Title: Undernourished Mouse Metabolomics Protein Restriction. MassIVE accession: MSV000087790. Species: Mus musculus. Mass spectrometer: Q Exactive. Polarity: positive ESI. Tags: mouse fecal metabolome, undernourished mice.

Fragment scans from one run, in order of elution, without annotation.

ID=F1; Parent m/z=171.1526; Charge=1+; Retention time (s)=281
72.0457; 1000
89.0725; 933
171.1522; 793
83.0870; 327
55.0554; 291
111.0824; 100
148.9796; 84
130.9686; 71
125.0987; 54
100.1141; 51
93.0713; 47

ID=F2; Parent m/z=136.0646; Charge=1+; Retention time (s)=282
136.0642; 1000
91.0558; 210
118.0671; 140
119.0376; 43
119.0511; 36
94.0418; 14
119.0721; 13
95.0502; 13
70.0862; 11

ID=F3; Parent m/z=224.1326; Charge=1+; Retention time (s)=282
224.1320; 1000
93.0716; 702
165.0575; 385
79.0556; 252
121.0671; 236
91.0558; 197
58.0664; 132
60.0820; 94
119.0510; 79
113.9657; 57
95.0507; 56
155.9776; 50
164.0734; 36
141.9611; 34
200.9760; 33
103.0562; 30
121.1033; 25
105.0465; 24

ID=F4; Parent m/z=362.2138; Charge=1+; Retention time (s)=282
148.0784; 1000
194.0847; 774
166.0892; 753
317.1552; 472
299.1444; 424
151.0781; 363
271.1487; 220
231.0360; 204
136.0783; 190
134.0625; 141
289.1593; 109
106.0671; 105
176.0736; 102
174.0945; 97
132.0833; 85
345.1065; 82
229.1377; 80
247.1368; 61

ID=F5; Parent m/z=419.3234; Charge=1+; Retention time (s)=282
71.0868; 1000
149.0260; 981
57.0712; 524
85.1027; 502
127.1502; 58
121.0301; 52
167.0359; 41
329.1342; 38
192.7946; 36
52.0722; 27

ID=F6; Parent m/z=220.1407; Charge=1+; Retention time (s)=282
203.1138; 1000
97.1030; 928
125.0984; 831
55.0555; 513
61.0119; 362
83.0870; 356
143.1087; 273
107.0875; 125
90.0565; 98
81.0712; 96
115.0600; 84
67.0555; 76
69.0347; 70
69.0713; 65
79.0558; 57
73.0296; 49
177.8748; 41

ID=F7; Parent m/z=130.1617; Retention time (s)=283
130.1614; 1000
88.1137; 585
74.0249; 110
57.0711; 67
74.0977; 64
84.0823; 64
87.0056; 55
84.0460; 43
85.0664; 31
86.0979; 23
78.0000; 20
113.9658; 19
102.0931; 15
67.0554; 12

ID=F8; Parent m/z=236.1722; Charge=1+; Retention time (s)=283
104.0724; 1000
236.1715; 378
56.0508; 377
86.0979; 142
171.1230; 127
133.1064; 125
105.0750; 118
107.0544; 85
135.0858; 79
87.1012; 73
75.8854; 50
230.7475; 43
232.0800; 40

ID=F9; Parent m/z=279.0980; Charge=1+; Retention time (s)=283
279.0979; 1000
149.0260; 940
219.0608; 380
201.0501; 246
204.0476; 144
124.0892; 122
108.0464; 86
173.0546; 76
92.0511; 66
117.0721; 49
156.0144; 45
121.0307; 45
95.0875; 43
57.0711; 42
81.0713; 39
91.0559; 38
67.0555; 30
122.0738; 29

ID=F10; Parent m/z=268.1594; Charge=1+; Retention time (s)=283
147.1194; 1000
137.0986; 429
105.0716; 337
193.1261; 268
91.0558; 255
119.0876; 240
57.0349; 186
175.1155; 151
212.1322; 116
133.1035; 108
76.0408; 102
268.1602; 98
93.0715; 79
166.1261; 57
81.0714; 57
67.0557; 54
165.1295; 48
143.9515; 40

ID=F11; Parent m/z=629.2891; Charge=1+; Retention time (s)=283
478.2704; 1000
126.0241; 651
496.2832; 350
514.2919; 255
307.2477; 238
197.1360; 213
532.3018; 212
253.1994; 164
105.0718; 152
107.0874; 137
145.1039; 130
157.1043; 129
199.1519; 127
143.0881; 119
171.1195; 119
159.1195; 118
95.0872; 106
335.2423; 105

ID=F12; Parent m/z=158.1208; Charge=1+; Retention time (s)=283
112.1141; 1000
56.0507; 523
86.0979; 491
102.0568; 251
69.0712; 201
158.1203; 172
55.9356; 154
128.9532; 111
70.0664; 98
130.1251; 62
135.9476; 55
72.9384; 47
146.9634; 41
130.0675; 34
90.9498; 33
55.0555; 33
153.9583; 31
83.0869; 30

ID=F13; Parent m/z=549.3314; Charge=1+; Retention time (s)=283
478.2697; 1000
126.0245; 791
496.2786; 350
514.2941; 206
460.2585; 181
335.2437; 163
105.0714; 162
145.1039; 138
171.1206; 112
107.0877; 111
199.1527; 105
307.2484; 100
197.1356; 95
175.1145; 95
95.0872; 90
147.1194; 90
108.0134; 89
81.0713; 85

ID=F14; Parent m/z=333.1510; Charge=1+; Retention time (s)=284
241.1011; 1000
283.1127; 977
301.1237; 558
226.0775; 342
255.1172; 271
213.1060; 210
229.1012; 182
198.0815; 136
240.0928; 132
212.0980; 113
259.1942; 105
95.0874; 93
241.1238; 89
121.1034; 79
227.1216; 74
81.0712; 74
67.0555; 73
203.1308; 72

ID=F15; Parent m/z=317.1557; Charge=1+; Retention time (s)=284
148.0784; 1000
166.0893; 767
194.0847; 711
271.1485; 259
134.0626; 216
299.1440; 201
136.0782; 187
106.0669; 142
229.1378; 137
174.0945; 100
176.0743; 97
132.0833; 92
135.0703; 65
257.1323; 61
289.1600; 54
120.0829; 53
93.0716; 46
122.0621; 45

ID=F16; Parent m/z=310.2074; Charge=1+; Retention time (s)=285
85.0299; 1000
310.2067; 441
81.0713; 104
60.0821; 57
121.1035; 54
251.1318; 53
93.0716; 52
79.0557; 52
105.0719; 44
157.0523; 37
144.1046; 29
131.0880; 28
103.0406; 24
58.0664; 23
59.0743; 22
149.0988; 22
274.0974; 21

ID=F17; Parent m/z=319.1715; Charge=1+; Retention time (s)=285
148.0783; 1000
166.0892; 789
194.0846; 414
273.1643; 238
301.1599; 170
106.0670; 145
134.0625; 137
124.0780; 91
176.0738; 67
132.0831; 56
319.1704; 48
135.0704; 44
120.0828; 38
291.1754; 38
136.0779; 36
149.0861; 35
107.0748; 28
93.0714; 24

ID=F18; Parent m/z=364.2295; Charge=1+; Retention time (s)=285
148.0784; 1000
166.0893; 801
319.1707; 483
194.0847; 427
301.1599; 383
273.1646; 187
124.0781; 86
134.0627; 84
291.1755; 78
176.0743; 71
106.0670; 68
135.0704; 41
132.0834; 39
149.0860; 37
259.1481; 28
136.0780; 25
231.1534; 24
107.0749; 21

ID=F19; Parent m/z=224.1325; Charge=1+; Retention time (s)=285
224.1320; 1000
93.0716; 650
165.0575; 350
79.0557; 252
121.0669; 216
91.0559; 168
58.0664; 145
119.0514; 74
60.0820; 73
200.9758; 49
113.9656; 48
95.0508; 38
155.9777; 32
53.0399; 25
105.0467; 23
159.9719; 21
73.0660; 21
77.0398; 20

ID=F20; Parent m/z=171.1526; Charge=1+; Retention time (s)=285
72.0457; 1000
89.0725; 922
171.1522; 877
83.0871; 315
55.0554; 212
153.0945; 190
125.0985; 122
83.0142; 104
148.9797; 102
89.9415; 86
111.0826; 78
100.1138; 58
130.9687; 57
69.0711; 56
115.8800; 41
107.9521; 38
107.0876; 38
129.9972; 36

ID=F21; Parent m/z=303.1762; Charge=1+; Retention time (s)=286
180.1052; 1000
124.0781; 345
257.1330; 130
285.1285; 127
120.0830; 98
138.0936; 93
303.1757; 87
121.0908; 64
229.1379; 48
110.0984; 35
136.1147; 32
96.0827; 32
243.1168; 29
134.0992; 29
162.0944; 28
79.0557; 24

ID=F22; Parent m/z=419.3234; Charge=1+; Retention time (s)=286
71.0869; 1000
149.0260; 879
57.0712; 544
85.1027; 522
127.1502; 101
167.0376; 45
415.2634; 37
320.3882; 36
190.9871; 36
338.8039; 32
78.0169; 29

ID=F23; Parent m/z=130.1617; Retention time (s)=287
130.1615; 1000
88.1137; 637
74.0250; 116
87.0057; 96
74.0977; 86
57.0711; 68
84.0822; 58
84.0458; 46
85.0663; 36
86.0980; 27
102.0934; 21
113.9657; 18
67.0556; 13

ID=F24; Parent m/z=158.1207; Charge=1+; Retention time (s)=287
112.1141; 1000
86.0980; 494
56.0508; 467
102.0568; 263
69.0712; 223
158.1205; 157
55.9356; 122
70.0663; 115
128.9530; 88
72.9385; 65
146.9643; 46
130.1251; 44
135.9478; 41
130.0676; 37
153.9587; 32
89.9415; 22
83.0873; 22
125.0050; 21

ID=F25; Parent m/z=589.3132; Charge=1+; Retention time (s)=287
343.1710; 1000
589.3124; 209
136.0781; 207
164.0735; 159
211.1263; 91
225.1420; 57
180.1045; 51
464.2245; 45
465.2338; 37
283.1496; 33
466.2413; 29
344.1739; 26
467.2482; 25
297.1274; 20

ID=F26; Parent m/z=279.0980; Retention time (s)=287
279.0979; 1000
149.0260; 899
219.0608; 359
201.0500; 254
204.0474; 153
124.0892; 130
108.0463; 105
57.0711; 68
156.0146; 63
91.0558; 59
173.0542; 56
92.0511; 50
121.0305; 41
105.0717; 33
205.0887; 24
95.0872; 24
117.0715; 23
181.9797; 23

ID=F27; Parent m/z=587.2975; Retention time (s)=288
343.1710; 1000
587.2966; 252
136.0781; 199
164.0736; 179
465.2325; 90
211.1266; 84
464.2264; 77
225.1424; 60
180.1051; 48
283.1482; 39
269.1346; 29
210.1196; 27

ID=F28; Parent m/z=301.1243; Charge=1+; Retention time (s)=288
283.1128; 1000
255.1172; 896
180.1052; 629
241.1015; 595
148.0783; 464
301.1222; 328
227.1217; 309
122.0624; 296
240.0940; 287
212.0981; 183
213.1063; 157
120.0829; 144
67.0556; 134
226.0767; 133
273.1650; 121
211.0901; 96
94.0665; 86
210.0955; 80

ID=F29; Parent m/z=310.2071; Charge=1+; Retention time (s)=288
85.0300; 1000
310.2069; 489
274.0960; 137
121.0310; 106
81.0714; 93
79.0558; 93
251.1327; 75
60.0821; 72
197.0479; 64
238.0910; 63
167.0366; 61
93.0716; 53
121.1033; 51
105.0719; 43
84.0457; 32
149.0987; 32
60.0456; 30
282.0828; 29

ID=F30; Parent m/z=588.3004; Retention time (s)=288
343.1710; 1000
344.1745; 453
136.0783; 266
588.3013; 265
164.0737; 184
465.2322; 140
211.1261; 95
464.2278; 90
225.1426; 74
466.2354; 70
137.0820; 46
180.1056; 43
283.1475; 41
165.0779; 34
239.0702; 29
212.1331; 29
561.6382; 28
387.4247; 26

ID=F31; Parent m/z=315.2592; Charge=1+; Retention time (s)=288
203.1318; 1000
139.1144; 706
121.1037; 521
259.1954; 423
69.0712; 380
269.1044; 350
93.0717; 314
227.1217; 293
81.0714; 280
97.1030; 213
95.0874; 172
255.1171; 156
97.0668; 149
79.0557; 135
269.1311; 132
55.0555; 129
297.1286; 119
287.1437; 116

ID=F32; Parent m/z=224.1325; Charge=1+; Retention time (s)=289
224.1320; 1000
93.0716; 781
165.0576; 419
79.0557; 274
121.0670; 252
91.0559; 190
58.0664; 170
60.0819; 84
119.0514; 79
113.9659; 65
155.9776; 50
95.0507; 46
159.9716; 44
53.0398; 35
200.9762; 35
105.0467; 33
103.0562; 27
77.0399; 25

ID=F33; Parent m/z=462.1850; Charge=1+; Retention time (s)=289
417.1251; 1000
161.0623; 116
207.0327; 113
167.0734; 90
221.0483; 84
132.0593; 80
192.0816; 71
180.0811; 70
105.0717; 66
263.0594; 66
179.0368; 60
131.0516; 59
133.0671; 55
133.0309; 54
209.0481; 52
165.0574; 50
367.0880; 49
161.0258; 46

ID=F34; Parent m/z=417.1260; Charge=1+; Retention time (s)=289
417.1248; 1000
161.0624; 240
207.0327; 227
132.0594; 224
131.0516; 203
167.0733; 203
179.0372; 181
367.0867; 159
180.0814; 146
263.0594; 141
192.0814; 140
221.0484; 134
133.0672; 133
133.0306; 125
165.0575; 119
123.0463; 115
105.0717; 111
177.0577; 99

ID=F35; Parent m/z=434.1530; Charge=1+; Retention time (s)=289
417.1250; 1000
161.0627; 142
132.0591; 139
207.0328; 134
179.0366; 101
167.0733; 97
131.0518; 97
192.0813; 97
71.0869; 87
133.0305; 87
149.0261; 78
180.0814; 76
85.1027; 69
105.0718; 68
123.0463; 67
133.0673; 65
263.0595; 61
367.0877; 61

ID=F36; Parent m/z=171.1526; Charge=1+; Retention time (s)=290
72.0457; 1000
171.1522; 907
89.0725; 820
83.0869; 275
55.0555; 209
148.9795; 69
100.1138; 67
111.0825; 66
153.0934; 61
142.1491; 51
125.0982; 51
89.9414; 38
107.0872; 33
109.1031; 33
62.9252; 27

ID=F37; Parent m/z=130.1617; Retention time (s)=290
130.1615; 1000
88.1137; 589
74.0250; 128
87.0056; 82
74.0977; 73
57.0712; 69
84.0823; 61
84.0460; 47
86.0980; 26
85.0663; 26
102.0933; 20
78.0000; 16
67.0556; 15
113.9658; 14

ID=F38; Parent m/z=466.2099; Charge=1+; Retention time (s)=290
180.1051; 1000
303.1756; 336
124.0779; 232
138.0938; 64
120.0831; 60
121.0908; 34
162.0942; 26

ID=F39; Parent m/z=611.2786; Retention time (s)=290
126.0242; 1000
478.2711; 912
514.2921; 684
335.2427; 486
460.2587; 361
496.2842; 302
208.0678; 302
531.3215; 254
227.1469; 228
317.2314; 224
235.1525; 185
209.1360; 184
183.1207; 169
199.1517; 166
157.1042; 160
253.1638; 145
225.1680; 144
169.1040; 138

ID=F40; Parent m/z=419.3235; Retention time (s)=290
71.0869; 1000
149.0261; 833
85.1027; 529
57.0712; 525
127.1503; 86
167.0369; 53
121.0307; 44
81.0713; 39
112.0249; 35
402.2085; 32
387.3902; 31
120.9567; 29
53.0127; 27

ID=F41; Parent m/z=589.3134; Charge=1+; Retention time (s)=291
343.1711; 1000
589.3120; 309
136.0782; 211
164.0734; 163
211.1269; 85
180.1053; 59
225.1429; 58
464.2280; 48
283.1488; 37
269.1322; 35
465.2346; 30
297.1282; 25
467.2494; 24
210.1187; 21
466.2410; 20

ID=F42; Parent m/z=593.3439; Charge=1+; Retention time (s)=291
344.1779; 1000
593.3419; 752
343.1709; 503
285.1651; 266
164.0737; 160
136.0782; 146
345.1772; 140
211.1263; 116
468.2573; 106
225.1422; 98
212.1336; 81
271.1486; 79
270.1401; 70
469.2636; 60
180.1046; 58
343.2104; 39
269.1323; 32
121.0905; 26

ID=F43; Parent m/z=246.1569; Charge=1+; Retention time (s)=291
109.1032; 1000
229.1294; 631
67.0555; 294
107.0873; 263
81.0714; 246
133.1035; 221
105.0717; 165
151.1145; 150
61.0120; 146
91.0560; 145
69.0712; 135
123.1191; 128
55.0554; 87
229.1493; 84
93.0715; 77
109.0668; 75
71.0505; 71
211.1371; 69

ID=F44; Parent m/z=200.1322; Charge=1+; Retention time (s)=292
76.0407; 1000
55.0555; 937
97.1030; 815
125.0984; 437
200.1318; 355
83.0870; 299
81.0714; 137
69.0712; 118
67.0555; 99
107.0875; 92
79.0556; 88
69.0348; 66
128.9531; 54
154.1252; 46
55.0191; 38
55.9357; 31
146.9642; 25
83.0505; 22

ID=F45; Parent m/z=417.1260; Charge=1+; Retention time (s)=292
417.1249; 1000
161.0626; 309
132.0594; 301
367.0874; 285
131.0517; 253
207.0329; 247
167.0736; 224
192.0816; 217
180.0820; 175
179.0371; 154
123.0461; 137
221.0483; 135
133.0671; 132
133.0306; 124
263.0597; 123
193.0532; 114
177.0578; 110
105.0719; 109

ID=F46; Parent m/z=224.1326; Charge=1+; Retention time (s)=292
224.1321; 1000
93.0716; 684
165.0576; 368
121.0670; 245
79.0556; 239
91.0559; 221
58.0664; 118
60.0821; 105
119.0512; 74
155.9769; 56
95.0508; 48
113.9655; 48
105.0468; 37
103.0562; 33
200.9762; 32
141.9610; 25
77.0398; 19
177.9587; 19

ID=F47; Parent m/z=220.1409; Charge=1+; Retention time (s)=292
203.1136; 1000
97.1029; 854
125.0984; 826
55.0555; 551
83.0869; 309
61.0119; 249
143.1093; 243
90.0565; 109
69.0713; 94
79.0555; 88
67.0555; 84
81.0714; 80
107.0875; 80
69.0348; 60
55.0190; 48
72.0459; 41
202.1094; 40
83.0505; 37

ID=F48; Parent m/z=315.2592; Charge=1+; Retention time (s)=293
203.1313; 1000
121.1034; 632
139.1144; 540
69.0711; 429
259.1945; 405
81.0713; 383
269.1051; 354
97.1029; 251
93.0716; 250
79.0556; 201
97.0665; 190
95.0870; 161
227.1225; 118
67.0553; 109
83.0505; 106
287.1438; 106
55.0556; 100
111.1182; 94

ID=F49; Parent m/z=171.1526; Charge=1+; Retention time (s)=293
72.0457; 1000
171.1523; 866
89.0725; 790
83.0870; 283
55.0555; 224
148.9795; 62
100.1137; 57
111.0827; 54
130.9692; 46
89.9415; 31

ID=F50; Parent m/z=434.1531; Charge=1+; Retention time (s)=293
417.1252; 1000
367.0871; 518
161.0628; 512
132.0594; 460
131.0515; 406
192.0814; 360
71.0869; 195
105.0715; 193
399.1117; 179
57.0711; 148
149.0262; 144
207.0322; 141
85.1027; 138
177.0579; 136
160.0547; 118
133.0670; 113
133.0308; 112
123.0462; 98

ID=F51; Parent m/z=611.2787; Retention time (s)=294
478.2701; 1000
126.0242; 750
514.2929; 599
335.2429; 538
460.2600; 427
496.2816; 234
317.2320; 204
208.0677; 204
183.1200; 161
531.3193; 146
227.1475; 136
209.1361; 133
253.1632; 127
199.1513; 122
235.1525; 120
95.0873; 100
157.1044; 100
145.1038; 95

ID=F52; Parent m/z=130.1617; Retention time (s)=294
130.1615; 1000
88.1137; 586
74.0249; 119
57.0712; 73
87.0056; 72
84.0823; 69
74.0978; 69
84.0459; 49
86.0981; 30
85.0663; 24
113.9657; 22
78.0001; 19
102.0930; 15
67.0555; 13

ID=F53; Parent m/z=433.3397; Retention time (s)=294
417.1249; 1000
131.0516; 542
132.0595; 522
161.0624; 504
367.0869; 482
192.0815; 382
433.3382; 330
149.0262; 296
57.0712; 281
71.0868; 276
160.0548; 252
105.0719; 224
85.1026; 188
399.1136; 170
133.0670; 140
81.0713; 139
207.0319; 136
255.2147; 127

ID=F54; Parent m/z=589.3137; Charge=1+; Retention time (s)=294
343.1711; 1000
589.3121; 348
164.0736; 203
136.0781; 194
211.1262; 101
465.2338; 51
464.2270; 40
180.1049; 40
466.2397; 38
467.2509; 34
225.1433; 33
283.1486; 26
517.8984; 26
81.0715; 26
344.1764; 25
421.0024; 21

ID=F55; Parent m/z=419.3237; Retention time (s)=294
71.0868; 1000
149.0261; 889
85.1027; 678
57.0711; 553
369.0929; 278
161.0619; 137
131.0515; 124
127.1505; 101
193.0849; 100
162.0650; 77
132.0595; 71
192.0804; 61
133.0622; 54
124.0786; 52
194.0860; 49
95.0506; 48
367.0900; 45
105.0719; 41

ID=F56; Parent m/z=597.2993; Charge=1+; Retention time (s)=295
464.2906; 1000
126.0242; 413
201.1680; 163
482.2993; 117
208.0670; 112
133.1037; 106
339.2755; 103
95.0871; 102
107.0876; 102
215.1830; 96
119.0872; 94
85.0664; 78
93.0715; 76
227.1824; 68
121.1034; 66
135.1195; 62
81.0709; 52

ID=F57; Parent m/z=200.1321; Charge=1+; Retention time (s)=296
76.0407; 1000
55.0555; 892
97.1030; 812
125.0985; 491
200.1318; 374
83.0870; 263
128.9532; 163
81.0713; 121
69.0712; 118
67.0555; 109
55.9357; 89
146.9635; 88
79.0557; 84
107.0875; 67
69.0348; 50
154.1255; 45
135.9480; 42
158.9643; 41

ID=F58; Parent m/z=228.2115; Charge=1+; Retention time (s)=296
72.0821; 1000
183.1528; 719
156.1408; 429
163.9432; 245
119.9771; 237
118.9693; 221
105.9370; 211
124.0775; 180
128.9531; 154
186.9613; 142
57.0712; 102

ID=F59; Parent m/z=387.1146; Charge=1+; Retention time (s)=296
162.0705; 1000
337.0764; 693
131.0515; 664
387.1139; 472
147.0468; 445
130.0438; 325
145.0675; 288
207.0324; 260
161.0626; 203
102.0483; 199
179.0375; 172
369.1031; 132
103.0559; 118
163.0782; 106
123.0464; 95
91.0560; 95
163.0420; 89
150.0703; 86

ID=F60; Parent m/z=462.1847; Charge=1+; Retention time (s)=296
417.1252; 1000
367.0873; 426
161.0627; 379
132.0594; 338
192.0815; 336
131.0516; 288
399.1141; 148
207.0327; 126
105.0719; 107
160.0548; 93
177.0579; 88
133.0670; 81
180.0815; 70
179.0367; 66
191.0739; 65
387.1133; 61
167.0739; 55
123.0462; 51
